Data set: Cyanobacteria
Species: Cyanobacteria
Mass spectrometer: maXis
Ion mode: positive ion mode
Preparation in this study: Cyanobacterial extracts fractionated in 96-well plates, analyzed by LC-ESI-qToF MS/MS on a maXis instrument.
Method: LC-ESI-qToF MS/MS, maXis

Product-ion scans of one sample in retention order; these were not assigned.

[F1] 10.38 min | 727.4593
724.674 [500] 723.669 [653] 709.704 [791] 708.730 [395] 660.629 [403] 657.500 [443]
651.670 [395] 643.616 [589] 593.577 [734] 592.583 [1000] 553.015 [468] 461.029 [395]
414.340 [411] 257.011 [428] 252.940 [403] 231.126 [395] 198.017 [484] 155.103 [395]

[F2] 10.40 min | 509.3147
507.676 [165] 507.430 [1000] 507.307 [169] 506.660 [154] 496.518 [177] 454.386 [173]
449.891 [165] 442.981 [235] 442.424 [219] 441.388 [235] 439.319 [154] 435.331 [173]
376.179 [165] 277.004 [158] 252.187 [150] 230.088 [192] 209.123 [181] 158.996 [162]

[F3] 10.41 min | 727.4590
725.767 [868] 725.592 [882] 723.670 [986] 683.247 [677] 680.607 [824] 647.556 [736]
646.609 [691] 631.589 [647] 622.413 [647] 594.600 [647] 592.586 [1000] 547.595 [721]
347.229 [765] 314.255 [691] 291.035 [721] 260.935 [721] 225.135 [632] 184.931 [736]

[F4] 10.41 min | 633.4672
620.369 [246] 617.576 [285] 579.879 [324] 569.433 [324] 537.363 [295] 512.857 [256]
501.331 [261] 488.439 [251] 475.314 [241] 431.004 [536] 372.836 [280] 362.997 [841]
300.296 [271] 259.173 [241] 226.999 [1000] 215.159 [295] 158.997 [927] 111.062 [261]

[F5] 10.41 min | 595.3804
593.513 [298] 593.372 [576] 592.579 [1000] 580.651 [285] 551.392 [405] 543.368 [329]
536.413 [310] 530.943 [323] 526.410 [342] 525.398 [506] 519.360 [304] 498.347 [310]
486.457 [291] 462.359 [367] 452.377 [304] 388.933 [494] 230.090 [348] 227.000 [430]

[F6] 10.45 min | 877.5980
816.873 [382] 768.836 [326] 597.253 [347] 576.223 [326] 494.673 [340] 441.377 [361]
430.997 [430] 402.019 [1000] 389.337 [354] 373.266 [389] 285.190 [361] 274.139 [389]
263.246 [347] 226.998 [687] 217.149 [333] 174.972 [347] 169.080 [347] 159.002 [382]

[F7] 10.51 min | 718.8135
718.818 [1000] 716.579 [312] 715.417 [349] 652.369 [229] 634.508 [261] 622.404 [216]
514.989 [261] 434.278 [220] 430.907 [211] 388.244 [234] 362.924 [266] 325.056 [216]
265.965 [243] 227.084 [202] 226.947 [280] 156.079 [216] 150.075 [211] 129.989 [248]

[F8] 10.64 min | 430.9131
429.320 [181] 429.282 [89] 429.252 [82] 429.168 [90] 417.273 [41] 415.376 [40]
415.256 [49] 413.221 [42] 411.382 [41] 402.206 [42] 322.863 [40] 320.862 [95]
296.133 [39] 294.935 [59] 226.951 [1000] 158.964 [178] 130.030 [67] 111.119 [42]

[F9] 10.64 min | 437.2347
437.234 [1000] 435.383 [121] 393.394 [70] 371.170 [95] 365.322 [82] 340.389 [70]
320.859 [85] 267.057 [73] 265.962 [70] 244.984 [73] 240.142 [75] 205.955 [85]
184.890 [78] 180.115 [70] 179.109 [90] 165.010 [75] 161.098 [94] 134.087 [71]

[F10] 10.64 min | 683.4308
683.439 [1000] 681.545 [141] 681.426 [124] 663.451 [98] 650.900 [98] 640.431 [95]
613.339 [166] 524.858 [116] 495.258 [102] 411.108 [96] 409.157 [106] 341.282 [114]
318.871 [104] 294.929 [96] 263.126 [96] 260.020 [95] 236.991 [95] 137.088 [120]

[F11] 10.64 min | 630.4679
630.469 [1000] 628.387 [176] 627.369 [191] 596.433 [169] 565.348 [180] 562.276 [169]
441.299 [173] 430.912 [514] 362.925 [241] 351.308 [198] 294.939 [198] 226.951 [586]
214.158 [176] 214.065 [194] 180.067 [173] 158.965 [273] 135.113 [166] 133.988 [176]

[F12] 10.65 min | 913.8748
911.633 [59] 660.793 [48] 578.264 [66] 549.391 [54] 533.277 [54] 518.209 [67]
496.576 [96] 495.565 [403] 494.565 [1000] 494.458 [60] 494.342 [50] 437.232 [57]
430.910 [85] 312.974 [49] 306.898 [49] 265.958 [76] 226.950 [148] 159.117 [53]

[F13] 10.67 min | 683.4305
683.435 [1000] 681.445 [119] 681.363 [110] 658.764 [89] 634.974 [102] 613.348 [188]
379.922 [108] 375.018 [101] 371.116 [93] 357.306 [101] 304.979 [88] 291.892 [97]
271.909 [84] 270.971 [88] 172.047 [102] 158.964 [89] 142.936 [91] 107.088 [91]

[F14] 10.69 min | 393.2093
393.210 [1000] 391.200 [104] 391.077 [64] 390.267 [68] 377.087 [62] 354.180 [54]
352.960 [57] 326.066 [76] 258.083 [56] 255.990 [76] 255.061 [56] 243.119 [57]
229.059 [54] 226.947 [89] 158.965 [101]

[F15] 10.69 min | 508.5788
508.581 [1000] 506.559 [59] 506.328 [100] 505.553 [60] 505.334 [67] 472.846 [61]
442.298 [83] 441.298 [254] 334.246 [57] 333.159 [71] 268.301 [96] 265.149 [67]
256.302 [54] 243.122 [61] 226.761 [54] 200.108 [60] 166.086 [57] 142.936 [130]

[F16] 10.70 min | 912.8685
909.595 [69] 613.908 [59] 608.879 [42] 506.329 [47] 496.572 [205] 495.572 [253]
494.879 [43] 494.566 [1000] 494.324 [42] 472.920 [42] 442.304 [46] 430.922 [46]
389.842 [46] 362.925 [59] 265.968 [76] 226.951 [149] 182.896 [46] 175.804 [45]

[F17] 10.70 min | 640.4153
640.422 [1000] 638.492 [211] 637.764 [172] 637.433 [126] 569.314 [157] 538.268 [95]
501.225 [188] 389.241 [93] 375.257 [105] 366.835 [93] 338.150 [128] 330.736 [126]
300.993 [110] 283.260 [163] 243.178 [141] 228.023 [151] 226.949 [126] 215.229 [114]

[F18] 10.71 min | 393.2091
393.209 [1000] 391.192 [143] 362.190 [54] 329.239 [54] 322.356 [58] 311.904 [54]
226.964 [59] 158.965 [131]

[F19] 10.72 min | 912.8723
808.822 [56] 772.504 [62] 634.893 [91] 627.246 [71] 537.222 [53] 501.229 [62]
496.572 [93] 495.861 [68] 495.567 [456] 494.564 [1000] 493.895 [63] 468.755 [55]
457.287 [68] 430.915 [109] 415.238 [55] 272.135 [67] 226.952 [152] 158.961 [85]

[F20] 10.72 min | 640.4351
640.440 [1000] 638.599 [283] 638.494 [949] 638.397 [278] 637.780 [228] 637.377 [245]
637.273 [270] 629.459 [211] 609.369 [236] 600.231 [295] 570.435 [270] 554.868 [219]
523.596 [228] 415.336 [257] 330.243 [253] 283.262 [270] 235.059 [245] 117.058 [253]

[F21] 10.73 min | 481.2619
481.260 [1000] 479.407 [63] 479.279 [90] 474.308 [72] 450.245 [61] 442.304 [112]
441.295 [565] 440.296 [55] 398.196 [55] 351.240 [61] 345.901 [69] 340.378 [62]
257.263 [59] 256.270 [54] 242.284 [61] 226.954 [98] 216.925 [54] 193.081 [57]

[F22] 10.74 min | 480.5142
480.515 [1000] 478.461 [146] 478.308 [180] 477.432 [121] 442.303 [294] 441.512 [112]
441.295 [989] 400.185 [92] 395.132 [106] 383.692 [94] 360.272 [92] 284.291 [97]
271.003 [126] 265.157 [92] 257.270 [137] 228.228 [146] 184.887 [108] 102.092 [124]

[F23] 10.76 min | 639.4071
639.410 [1000] 637.458 [49] 636.463 [62] 636.421 [51] 592.300 [53] 571.455 [48]
570.450 [72] 569.314 [48] 553.303 [45] 504.515 [52] 502.938 [45] 498.902 [60]
363.944 [57] 301.214 [43] 283.265 [65] 272.198 [51] 226.949 [88] 172.100 [48]

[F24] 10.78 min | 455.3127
455.313 [1000] 453.278 [32] 453.246 [35] 453.203 [40] 452.511 [35] 452.496 [36]
452.257 [31] 437.488 [31] 419.257 [34] 405.311 [31] 320.866 [49] 320.174 [31]
313.292 [33] 259.116 [44] 239.151 [36] 221.147 [39] 175.026 [33] 141.134 [37]

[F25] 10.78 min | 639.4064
639.409 [1000] 637.401 [104] 637.279 [120] 636.402 [67] 606.898 [59] 569.323 [126]
469.922 [59] 419.233 [66] 305.204 [70] 294.264 [57] 284.266 [59] 283.280 [66]
265.965 [128] 261.132 [67] 227.067 [57] 226.951 [100] 197.082 [58] 153.060 [70]

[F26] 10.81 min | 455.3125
455.315 [1000] 453.295 [41] 453.221 [35] 408.483 [28] 393.208 [38] 387.066 [28]
384.220 [28] 329.168 [28] 320.866 [48] 317.888 [25] 312.113 [28] 311.127 [28]
285.102 [26] 259.109 [30] 226.955 [48] 200.243 [27] 175.019 [30] 142.100 [30]

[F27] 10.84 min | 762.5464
762.547 [1000] 760.862 [140] 760.457 [124] 759.514 [108] 690.403 [117] 673.378 [122]
626.976 [131] 612.917 [110] 581.850 [113] 515.897 [113] 464.324 [115] 448.352 [110]
430.918 [133] 348.286 [110] 271.237 [115] 265.958 [113] 252.872 [117] 226.951 [168]

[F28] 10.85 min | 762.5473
762.547 [1000] 760.607 [73] 759.462 [75] 727.452 [86] 717.417 [68] 694.433 [69]
618.755 [67] 558.851 [80] 540.865 [75] 511.275 [124] 494.558 [71] 480.515 [71]
419.085 [69] 353.910 [71] 226.950 [128] 158.961 [110] 142.945 [65] 123.068 [67]

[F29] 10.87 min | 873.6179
873.609 [149] 844.107 [151] 838.853 [197] 702.858 [126] 605.909 [131] 456.322 [232]
455.313 [1000] 442.307 [177] 441.298 [777] 440.508 [126] 439.504 [452] 438.501 [883]
431.905 [122] 349.729 [151] 226.951 [282] 200.950 [183] 181.083 [124] 158.964 [128]

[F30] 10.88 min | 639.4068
639.408 [1000] 637.519 [52] 637.460 [54] 636.524 [97] 569.311 [96] 470.313 [49]
444.386 [53] 382.209 [50] 336.933 [59] 297.207 [48] 283.261 [56] 266.856 [61]
260.049 [58] 259.078 [48] 226.947 [110] 164.923 [48] 158.964 [49] 95.080 [51]

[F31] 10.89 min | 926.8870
868.521 [78] 533.821 [68] 530.226 [65] 522.590 [68] 508.586 [102] 496.574 [151]
495.569 [630] 494.568 [1000] 443.299 [65] 442.316 [68] 439.512 [75] 433.019 [82]
427.290 [65] 315.214 [68] 265.968 [76] 252.881 [72] 226.950 [205] 107.970 [85]

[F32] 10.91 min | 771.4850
771.484 [1000] 769.505 [122] 768.533 [78] 767.526 [91] 701.388 [88] 655.275 [82]
638.495 [79] 634.881 [164] 566.888 [258] 498.899 [125] 430.913 [185] 401.941 [76]
362.932 [195] 293.189 [85] 293.066 [105] 265.962 [87] 226.950 [391] 158.968 [128]

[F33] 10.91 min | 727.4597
727.463 [1000] 725.740 [94] 724.468 [92] 712.887 [96] 685.445 [92] 602.374 [88]
317.894 [102] 299.131 [105] 298.055 [102] 265.973 [94] 263.256 [88] 250.897 [88]
226.948 [147] 207.114 [103] 190.120 [85] 184.893 [90] 164.877 [98] 142.941 [98]

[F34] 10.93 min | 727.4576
727.456 [1000] 710.539 [78] 661.280 [100] 660.437 [86] 645.448 [69] 634.973 [70]
483.766 [69] 455.314 [69] 369.212 [69] 320.860 [136] 303.186 [70] 291.242 [73]
265.965 [70] 252.873 [105] 232.905 [73] 226.956 [73] 184.887 [70] 164.921 [169]

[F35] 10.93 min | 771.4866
771.483 [1000] 769.508 [172] 767.486 [188] 723.414 [93] 706.431 [115] 691.516 [111]
634.875 [156] 628.810 [103] 498.899 [356] 464.032 [101] 430.916 [337] 373.162 [95]
362.923 [192] 270.980 [119] 255.101 [95] 226.952 [588] 186.031 [115] 158.965 [313]

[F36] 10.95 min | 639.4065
639.405 [1000] 637.422 [349] 636.424 [312] 623.425 [81] 569.316 [144] 554.318 [69]
453.773 [71] 438.235 [72] 409.177 [88] 396.230 [68] 375.194 [81] 332.090 [72]
300.795 [71] 249.141 [68] 237.211 [71] 233.152 [84] 231.084 [92] 164.925 [66]

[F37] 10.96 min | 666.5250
666.530 [1000] 664.420 [135] 663.482 [123] 663.429 [162] 648.426 [98] 629.418 [93]
596.457 [89] 548.486 [102] 494.567 [100] 455.318 [87] 365.177 [91] 362.922 [127]
329.740 [103] 298.250 [86] 264.840 [87] 226.985 [86] 226.949 [225] 158.966 [118]

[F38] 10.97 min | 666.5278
666.527 [1000] 664.942 [114] 664.408 [285] 663.761 [84] 663.445 [136] 662.531 [72]
634.962 [71] 632.418 [133] 628.943 [66] 506.240 [66] 492.235 [88] 430.906 [81]
362.925 [208] 324.933 [82] 247.256 [70] 233.079 [65] 226.951 [172] 158.965 [278]

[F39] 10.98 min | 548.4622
548.461 [980] 545.403 [395] 545.370 [316] 540.429 [335] 530.362 [303] 492.553 [329]
482.265 [487] 481.327 [309] 481.260 [1000] 473.351 [290] 404.176 [296] 284.287 [329]
275.154 [303] 273.308 [342] 254.281 [296] 237.101 [316] 215.088 [290] 192.059 [329]

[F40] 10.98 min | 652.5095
652.506 [1000] 650.711 [93] 650.447 [111] 650.388 [139] 649.456 [338] 637.397 [89]
620.908 [82] 595.140 [84] 552.511 [80] 548.472 [80] 493.554 [97] 474.932 [82]
447.906 [144] 379.921 [93] 311.289 [86] 297.182 [80] 164.921 [100] 123.090 [84]

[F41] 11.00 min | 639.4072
639.409 [1000] 637.429 [214] 637.356 [86] 636.483 [119] 636.424 [419] 635.500 [49]
618.430 [65] 570.315 [65] 569.382 [49] 569.315 [224] 469.924 [61] 438.215 [62]
430.916 [80] 396.222 [75] 295.161 [53] 173.088 [45] 123.118 [50] 120.986 [44]

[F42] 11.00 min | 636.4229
636.422 [1000] 634.716 [108] 634.458 [129] 634.392 [100] 617.430 [97] 569.450 [105]
569.316 [212] 504.938 [79] 438.230 [115] 430.918 [502] 396.220 [205] 396.075 [82]
362.928 [349] 294.943 [99] 265.956 [109] 226.950 [229] 175.120 [83] 158.964 [117]

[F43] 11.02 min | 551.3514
551.354 [1000] 549.410 [94] 548.481 [81] 548.319 [85] 536.523 [81] 520.314 [81]
492.547 [150] 482.274 [148] 481.267 [406] 447.774 [90] 416.862 [83] 413.270 [103]
413.007 [92] 350.197 [83] 257.267 [81] 215.094 [85] 193.192 [99] 192.167 [83]

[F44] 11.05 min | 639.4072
639.410 [1000] 637.524 [194] 637.422 [415] 637.302 [68] 636.513 [247] 636.426 [378]
575.390 [99] 573.840 [73] 572.462 [90] 570.460 [267] 569.457 [176] 569.318 [72]
554.290 [78] 421.168 [69] 396.213 [124] 362.928 [82] 327.298 [86] 303.109 [66]

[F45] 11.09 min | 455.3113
455.314 [1000] 453.525 [59] 453.395 [697] 453.222 [55] 452.520 [77] 452.232 [43]
451.531 [49] 441.287 [35] 428.924 [37] 421.737 [37] 417.408 [38] 410.778 [38]
386.184 [46] 329.156 [35] 320.870 [37] 271.083 [37] 252.880 [35] 152.979 [33]

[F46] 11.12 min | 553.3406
551.822 [100] 551.355 [445] 551.234 [54] 550.628 [104] 499.287 [170] 498.281 [230]
497.279 [1000] 485.286 [44] 441.307 [40] 441.217 [130] 386.786 [48] 303.143 [49]
272.247 [49] 268.291 [41] 255.286 [39] 243.943 [42] 173.072 [41] 164.920 [38]

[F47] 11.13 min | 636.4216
636.424 [1000] 634.442 [190] 633.417 [107] 569.441 [112] 569.319 [127] 461.036 [86]
455.325 [91] 438.224 [94] 430.920 [206] 396.215 [132] 362.921 [315] 352.910 [104]
310.237 [94] 265.958 [86] 226.950 [343] 214.123 [84] 158.965 [223] 108.074 [99]

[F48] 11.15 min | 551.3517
551.352 [1000] 549.599 [130] 549.352 [138] 548.645 [98] 548.466 [126] 503.246 [148]
498.289 [136] 497.300 [136] 482.258 [142] 481.269 [311] 276.913 [112] 268.299 [112]
254.288 [142] 251.099 [102] 208.048 [100] 201.083 [108] 158.958 [98] 139.027 [104]

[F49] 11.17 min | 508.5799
508.579 [1000] 506.339 [88] 486.325 [63] 469.330 [122] 443.337 [59] 441.298 [146]
439.193 [58] 438.245 [61] 437.241 [88] 433.237 [67] 421.221 [69] 417.740 [63]
318.004 [61] 301.986 [64] 258.285 [111] 219.085 [59] 172.119 [60] 121.106 [59]

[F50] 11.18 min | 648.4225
648.423 [1000] 646.397 [166] 645.631 [101] 645.450 [129] 563.446 [94] 481.271 [138]
437.200 [97] 424.201 [105] 392.198 [96] 362.919 [105] 359.230 [96] 291.232 [97]
269.835 [96] 249.936 [97] 234.122 [103] 210.925 [119] 169.991 [117] 164.922 [214]

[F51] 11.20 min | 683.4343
683.435 [1000] 681.547 [117] 679.434 [62] 651.391 [63] 613.339 [130] 548.468 [63]
515.351 [74] 430.269 [59] 341.020 [171] 331.174 [59] 303.204 [58] 284.906 [58]
243.081 [75] 226.953 [124] 223.080 [69] 193.170 [67] 184.892 [58] 173.082 [108]

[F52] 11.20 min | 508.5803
508.583 [1000] 506.331 [68] 489.954 [76] 475.299 [71] 469.328 [148] 442.298 [128]
441.296 [227] 437.235 [119] 323.308 [68] 271.317 [68] 271.161 [74] 271.112 [76]
259.120 [67] 243.123 [119] 171.060 [65] 126.123 [71] 122.098 [76] 108.086 [98]

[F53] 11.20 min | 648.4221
648.425 [1000] 646.492 [114] 646.412 [176] 645.515 [105] 645.471 [96] 464.371 [88]
446.889 [110] 436.204 [186] 424.205 [200] 418.219 [93] 404.245 [83] 394.232 [89]
249.943 [107] 230.073 [83] 227.178 [77] 226.954 [74] 226.878 [81] 164.918 [368]

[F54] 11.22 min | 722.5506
722.554 [1000] 720.816 [121] 720.556 [94] 719.808 [216] 719.494 [198] 718.814 [333]
663.902 [96] 657.497 [78] 649.631 [92] 560.484 [80] 548.254 [145] 430.935 [98]
421.172 [101] 407.335 [94] 386.285 [91] 372.370 [89] 158.964 [80] 157.919 [80]

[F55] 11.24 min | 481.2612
481.262 [1000] 479.248 [123] 442.297 [212] 441.293 [283] 438.462 [61] 419.230 [68]
416.086 [74] 415.197 [79] 372.343 [60] 369.789 [63] 347.223 [59] 330.891 [59]
312.037 [66] 229.230 [66] 226.951 [66] 209.038 [57] 185.895 [57] 166.087 [67]

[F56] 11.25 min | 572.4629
570.318 [410] 569.392 [131] 569.314 [1000] 568.604 [90] 543.440 [92] 505.179 [92]
503.271 [104] 502.374 [104] 486.313 [98] 485.189 [92] 438.726 [110] 371.130 [102]
349.192 [90] 336.924 [96] 319.236 [94] 226.951 [94] 221.969 [90] 142.937 [144]

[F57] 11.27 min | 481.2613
481.264 [1000] 479.418 [66] 479.304 [69] 478.781 [85] 478.750 [80] 442.302 [113]
441.310 [344] 438.463 [93] 360.916 [109] 331.196 [69] 316.849 [85] 309.155 [69]
284.292 [69] 278.247 [90] 226.962 [72] 210.112 [64] 200.948 [71] 177.036 [69]

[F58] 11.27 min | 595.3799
595.380 [1000] 593.364 [177] 593.335 [118] 592.448 [107] 577.409 [140] 539.612 [110]
526.291 [152] 525.285 [386] 509.271 [128] 492.554 [172] 482.534 [99] 388.849 [103]
370.220 [105] 325.926 [108] 324.121 [101] 320.861 [170] 226.952 [107] 158.965 [146]

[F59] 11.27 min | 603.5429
603.548 [1000] 601.516 [147] 601.356 [145] 600.574 [131] 600.459 [254] 521.628 [99]
475.199 [135] 469.918 [101] 417.164 [109] 362.947 [109] 282.315 [99] 257.032 [111]
227.949 [165] 226.956 [155] 210.926 [159] 184.887 [103] 164.919 [346] 142.939 [201]

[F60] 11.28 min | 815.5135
815.516 [1000] 812.593 [122] 812.519 [90] 749.555 [104] 745.538 [86] 731.296 [90]
648.419 [94] 577.189 [88] 485.243 [102] 388.861 [98] 370.212 [88] 340.960 [84]
338.905 [100] 268.970 [96] 229.138 [104] 226.952 [210] 216.185 [120] 148.932 [94]

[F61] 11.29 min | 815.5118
815.518 [1000] 813.669 [95] 747.453 [84] 746.442 [88] 730.418 [76] 686.554 [76]
678.425 [96] 620.603 [82] 551.279 [73] 541.819 [84] 522.620 [70] 403.275 [96]
401.150 [70] 362.915 [101] 283.232 [76] 232.925 [96] 226.953 [87] 150.132 [98]

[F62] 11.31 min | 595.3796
595.379 [1000] 593.360 [59] 593.315 [62] 592.491 [78] 592.461 [54] 592.370 [60]
555.285 [61] 525.286 [141] 453.253 [48] 388.847 [60] 362.927 [80] 332.178 [49]
299.324 [55] 288.938 [56] 251.282 [52] 226.951 [170] 158.963 [54] 103.075 [50]

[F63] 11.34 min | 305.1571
305.158 [1000] 303.142 [36] 303.102 [134] 287.154 [35] 274.142 [35] 243.879 [47]
238.901 [35] 237.139 [35] 231.094 [35] 213.239 [44] 172.097 [40] 161.028 [42]
149.027 [38] 114.059 [46]

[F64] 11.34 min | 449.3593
449.359 [1000] 447.393 [55] 447.266 [64] 446.774 [72] 446.285 [51] 391.073 [48]
369.285 [40] 365.201 [60] 364.144 [47] 353.135 [51] 289.121 [40] 282.924 [50]
259.046 [50] 232.907 [40] 228.271 [86] 226.953 [55] 184.890 [44] 141.126 [39]

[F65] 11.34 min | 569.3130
569.313 [1000] 567.585 [112] 567.315 [92] 566.384 [124] 566.277 [79] 538.498 [122]
522.593 [117] 469.321 [81] 434.324 [89] 430.916 [168] 362.924 [280] 294.935 [142]
284.815 [77] 265.958 [119] 226.953 [504] 158.960 [211] 142.939 [77] 129.987 [84]

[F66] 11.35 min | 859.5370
859.536 [1000] 857.663 [87] 719.868 [96] 718.440 [83] 653.410 [93] 653.300 [95]
652.751 [89] 615.240 [81] 570.447 [123] 559.246 [93] 544.301 [98] 452.512 [100]
441.295 [163] 350.280 [83] 301.166 [83] 226.954 [248] 184.889 [81] 158.964 [81]

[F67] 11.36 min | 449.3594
449.361 [1000] 447.275 [67] 446.780 [84] 446.312 [102] 446.285 [70] 446.229 [61]
389.174 [64] 385.179 [110] 379.323 [67] 317.213 [61] 268.849 [62] 267.115 [62]
256.295 [70] 254.177 [67] 252.875 [62] 247.232 [73] 242.253 [59] 226.946 [72]

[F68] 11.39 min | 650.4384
648.763 [136] 648.700 [189] 648.579 [1000] 647.618 [203] 647.587 [144] 632.795 [150]
616.785 [158] 609.518 [175] 583.898 [133] 380.005 [144] 303.264 [150] 264.334 [186]
227.002 [356] 224.170 [147] 195.186 [147] 166.968 [172] 164.963 [184] 142.973 [138]

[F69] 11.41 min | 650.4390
648.582 [1000] 647.554 [276] 607.545 [293] 606.545 [357] 587.138 [167] 438.326 [212]
436.316 [190] 419.307 [190] 396.292 [273] 395.277 [212] 314.321 [180] 295.017 [193]
228.012 [170] 227.012 [299] 196.149 [187] 164.960 [177] 159.003 [360] 90.997 [183]

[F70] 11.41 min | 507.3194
505.310 [532] 505.176 [495] 504.714 [532] 496.920 [450] 438.339 [615] 437.339 [1000]
404.345 [395] 375.084 [468] 313.271 [440] 291.965 [413] 283.236 [404] 278.157 [404]
271.219 [468] 266.019 [376] 257.163 [440] 243.176 [477] 133.135 [395] 127.062 [422]

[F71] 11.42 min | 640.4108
638.585 [738] 637.948 [643] 637.618 [571] 637.564 [571] 633.106 [536] 622.590 [607]
594.725 [536] 569.449 [810] 561.641 [1000] 543.648 [667] 386.335 [571] 376.342 [536]
362.319 [548] 266.022 [678] 245.195 [619] 213.191 [595] 203.234 [631] 191.102 [595]

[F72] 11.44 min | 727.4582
727.457 [1000] 725.499 [68] 725.454 [66] 725.191 [57] 724.499 [71] 723.491 [148]
686.442 [72] 685.435 [59] 663.443 [59] 662.434 [147] 661.544 [65] 645.483 [57]
613.412 [53] 528.896 [54] 453.349 [50] 303.140 [47] 226.948 [56] 184.882 [49]

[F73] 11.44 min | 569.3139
569.308 [1000] 567.667 [89] 554.412 [95] 524.537 [154] 523.549 [91] 522.559 [189]
434.115 [82] 430.915 [168] 362.923 [175] 313.174 [91] 295.944 [82] 289.698 [84]
254.151 [100] 251.218 [86] 226.949 [219] 166.110 [86] 158.962 [218] 117.854 [88]

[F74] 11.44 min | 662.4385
662.437 [1000] 660.426 [205] 659.433 [135] 643.445 [99] 624.404 [99] 621.960 [108]
619.423 [99] 495.279 [101] 479.175 [101] 437.216 [108] 435.213 [114] 394.198 [99]
362.938 [240] 335.289 [104] 331.894 [130] 252.893 [130] 226.947 [248] 142.938 [228]
